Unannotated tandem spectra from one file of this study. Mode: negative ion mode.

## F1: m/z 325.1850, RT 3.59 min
112.0681	1
247.7794	1
306.8197	2
325.1843	100

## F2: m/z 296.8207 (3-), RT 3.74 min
78.9586	11
91.3173	2
158.9257	1
176.9360	21
178.8843	3
196.8950	4
216.8539	5
278.8097	100
278.8797	2
279.8099	7
296.8201	20

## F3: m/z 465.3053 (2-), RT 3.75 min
81.8245	4
96.9601	7
102.3638	5
225.6231	5
258.6200	5
335.3832	5
349.9417	5
465.3051	100
479.6699	6

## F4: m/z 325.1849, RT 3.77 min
50.3134	1
52.1561	1
85.5246	1
90.1648	1
150.4200	1
165.7635	1
183.0134	2
287.5837	1
315.3787	1
325.1845	100

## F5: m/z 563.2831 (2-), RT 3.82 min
96.9600	4
96.9695	1
465.3046	100
466.3076	7

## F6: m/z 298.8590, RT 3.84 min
78.9588	15
91.9758	11
280.8097	100

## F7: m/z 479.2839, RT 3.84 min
96.9601	100
299.2128	1
443.0092	1
465.0450	1
479.2838	25

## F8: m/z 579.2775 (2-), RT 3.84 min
96.9602	6
462.7842	1
481.2994	100
482.3044	7

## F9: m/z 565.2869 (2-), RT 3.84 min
96.9600	5
98.9558	3
180.8907	2
368.8249	2
465.3038	10
466.3078	10
467.3062	100
468.3053	4

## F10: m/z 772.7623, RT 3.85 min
96.9694	51
104.0743	25
144.8719	25
341.7183	29
442.8067	100
460.8221	37
478.8283	50
531.8849	38

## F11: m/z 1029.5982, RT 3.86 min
109.0167	1
117.9833	2
465.3042	100
466.3084	3
799.8385	2

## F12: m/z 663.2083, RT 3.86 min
77.0223	1
78.9590	3
96.1104	1
96.9696	3
176.9367	2
178.8843	21
196.8950	100
272.7520	2
342.2049	2
370.3392	2
611.9700	2

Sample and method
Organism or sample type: Homo sapiens
Instrument: Thermo Q Exactive Orbitrap
Strain: LNCaP AI
Material: LNCaP AI cells
Method: negative polarity, reversed-phase C18
Extract: butanol-methanol (1:1)
Sample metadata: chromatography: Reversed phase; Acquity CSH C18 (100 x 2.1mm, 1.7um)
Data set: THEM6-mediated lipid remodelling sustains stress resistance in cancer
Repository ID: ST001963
